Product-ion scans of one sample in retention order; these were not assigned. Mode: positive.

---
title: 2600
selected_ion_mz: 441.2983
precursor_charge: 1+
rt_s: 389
mz_array: [71.086,81.070,88.113,109.101,119.086,129.054,148.018,302.202,315.155,441.296]
intensity_array: [36,32,44,45,59,34,28,41,87,999]

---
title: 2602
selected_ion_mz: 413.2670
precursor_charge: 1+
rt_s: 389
mz_array: [79.038,99.063,127.068,128.116,171.005,189.016,215.887,242.800,266.865,301.140,413.265]
intensity_array: [48,42,56,44,57,102,273,56,46,259,999]

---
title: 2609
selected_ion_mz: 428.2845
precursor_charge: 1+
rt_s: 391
mz_array: [60.982,128.155,325.331,372.222,428.284]
intensity_array: [8,5,11,22,999]

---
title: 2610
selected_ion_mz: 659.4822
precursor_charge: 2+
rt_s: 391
mz_array: [124.080,133.086,177.112,199.125,230.688,434.219,983.699]
intensity_array: [117,999,426,129,121,130,128]

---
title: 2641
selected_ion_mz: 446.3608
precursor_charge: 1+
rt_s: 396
mz_array: [56.901,216.829,302.170,360.028,446.355]
intensity_array: [91,372,134,136,999]

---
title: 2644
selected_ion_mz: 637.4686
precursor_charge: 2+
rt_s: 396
mz_array: [89.060,97.102,102.068,109.102,133.086,177.112,189.112,214.755,214.780,224.162,337.023,344.869,381.228,393.089,469.118,525.181,581.243,1213.722]
intensity_array: [403,77,42,64,321,158,88,303,67,54,147,41,55,181,98,441,999,50]

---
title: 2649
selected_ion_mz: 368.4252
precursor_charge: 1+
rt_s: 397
mz_array: [60.081,368.425]
intensity_array: [8,999]

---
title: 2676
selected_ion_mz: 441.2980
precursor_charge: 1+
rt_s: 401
mz_array: [60.977,60.980,88.113,119.086,296.295,315.156,369.453,441.296]
intensity_array: [29,44,29,46,25,86,24,999]

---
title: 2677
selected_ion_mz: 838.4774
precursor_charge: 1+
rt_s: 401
mz_array: [59.050,128.923,184.074,215.875,215.900,550.716,658.656,667.992,738.458,838.474]
intensity_array: [147,61,999,146,245,62,62,66,64,149]

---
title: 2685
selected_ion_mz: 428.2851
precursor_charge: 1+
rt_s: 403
mz_array: [85.029,135.159,201.892,325.328,372.223,428.285]
intensity_array: [6,6,5,6,16,999]

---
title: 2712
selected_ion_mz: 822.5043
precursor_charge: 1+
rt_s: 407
mz_array: [60.979,86.097,89.060,102.128,125.000,152.007,152.852,164.006,184.074,219.175,245.153,282.147,325.153,368.158,386.169,586.329,604.336,822.503]
intensity_array: [40,65,32,25,35,32,18,77,999,175,21,30,63,125,61,103,32,263]

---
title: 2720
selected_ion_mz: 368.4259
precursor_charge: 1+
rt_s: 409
mz_array: [60.081,368.426]
intensity_array: [6,999]

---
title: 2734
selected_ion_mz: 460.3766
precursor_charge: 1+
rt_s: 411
mz_array: [60.928,119.086,137.059,173.096,183.913,214.948,236.044,247.858,302.174,425.377,442.399,443.387]
intensity_array: [265,141,176,200,139,999,132,140,409,242,174,491]

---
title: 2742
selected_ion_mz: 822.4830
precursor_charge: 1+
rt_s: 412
mz_array: [60.082,71.074,86.097,89.060,102.128,125.000,184.074,218.804,372.849,822.485]
intensity_array: [18,12,65,15,12,28,999,17,10,86]

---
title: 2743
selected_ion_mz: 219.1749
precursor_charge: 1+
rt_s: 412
mz_array: [203.143,219.175]
intensity_array: [80,999]

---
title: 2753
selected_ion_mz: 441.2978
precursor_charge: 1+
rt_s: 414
mz_array: [60.979,88.113,95.086,171.005,315.156,441.296]
intensity_array: [58,37,27,30,86,999]

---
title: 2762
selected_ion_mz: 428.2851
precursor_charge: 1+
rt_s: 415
mz_array: [60.978,325.330,372.223,428.285]
intensity_array: [7,14,15,999]

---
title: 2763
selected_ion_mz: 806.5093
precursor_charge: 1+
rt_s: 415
mz_array: [60.978,86.097,152.007,184.074,185.077,219.175,241.157,370.174,465.110,588.343,806.507]
intensity_array: [58,43,452,325,36,421,308,513,29,225,999]

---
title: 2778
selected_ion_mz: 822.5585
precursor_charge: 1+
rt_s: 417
mz_array: [60.041,60.975,86.097,116.848,125.000,184.074,294.762,315.182,550.293]
intensity_array: [19,39,61,19,40,999,23,21,23]

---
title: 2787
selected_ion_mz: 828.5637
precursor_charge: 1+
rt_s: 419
mz_array: [89.060,109.021,133.086,184.073,185.077,185.846,202.936,215.119,506.520,533.635,573.376,787.532]
intensity_array: [573,137,315,999,253,141,148,139,155,149,166,172]

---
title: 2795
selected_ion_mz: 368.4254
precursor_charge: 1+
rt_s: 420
mz_array: [60.081,368.425]
intensity_array: [9,999]

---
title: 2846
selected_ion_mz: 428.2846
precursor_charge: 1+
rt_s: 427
mz_array: [216.138,242.254,302.200,325.331,348.671,372.221,428.284]
intensity_array: [22,5,6,9,5,18,999]

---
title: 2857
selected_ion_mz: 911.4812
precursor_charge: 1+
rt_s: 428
mz_array: [104.044,106.972,124.938,142.948,176.993,179.226,198.975,302.163,317.236,373.212,509.205,527.216,583.244,911.482]
intensity_array: [19,18,206,86,45,20,85,29,17,42,584,295,39,999]

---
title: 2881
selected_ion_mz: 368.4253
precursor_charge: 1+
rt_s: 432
mz_array: [60.081,368.425]
intensity_array: [10,999]

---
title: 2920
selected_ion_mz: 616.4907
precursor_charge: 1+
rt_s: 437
mz_array: [59.050,60.971,89.061,89.066,133.086,194.115,208.130,214.795,214.821,220.130,234.147,316.226,318.240,334.235,336.250,616.492]
intensity_array: [17,32,85,14,22,62,17,104,28,30,79,20,28,358,35,999]

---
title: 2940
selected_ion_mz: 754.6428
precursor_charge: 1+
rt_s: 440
mz_array: [89.060,457.376,472.719,473.372,750.520,754.643]
intensity_array: [19,231,15,253,17,999]

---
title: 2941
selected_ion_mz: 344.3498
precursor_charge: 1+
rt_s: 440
mz_array: [215.752,240.232,241.236,344.350]
intensity_array: [15,11,39,999]

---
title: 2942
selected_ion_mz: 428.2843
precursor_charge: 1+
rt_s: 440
mz_array: [179.158,215.754,324.326,325.329,372.222,428.284]
intensity_array: [5,27,5,11,15,999]

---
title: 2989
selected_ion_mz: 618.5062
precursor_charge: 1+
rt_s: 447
mz_array: [51.905,60.980,208.131,237.193,304.121,318.238,336.251,618.508]
intensity_array: [19,43,30,21,24,31,320,999]

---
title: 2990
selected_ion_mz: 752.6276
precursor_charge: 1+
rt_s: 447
mz_array: [53.018,59.050,60.975,60.978,170.118,184.074,227.202,243.880,252.196,254.857,330.334,455.362,457.375,471.354,472.339,490.828,700.331,752.628]
intensity_array: [30,68,43,41,89,105,46,33,76,26,26,39,194,320,31,31,30,999]

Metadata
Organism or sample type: Mus musculus
Instrument: Thermo Q Exactive HF-X Orbitrap
Run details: strain: C57BL/6J; genotype: p53 K316P mutant; method: reversed phase C18 lipidomics, positive/negative switching; extract: water/methanol/MTBE liquid-liquid partition; material: liver; chromatography: Reversed phase; Acquity BEH C18 (100 x 2.1mm, 1.7um)
Title: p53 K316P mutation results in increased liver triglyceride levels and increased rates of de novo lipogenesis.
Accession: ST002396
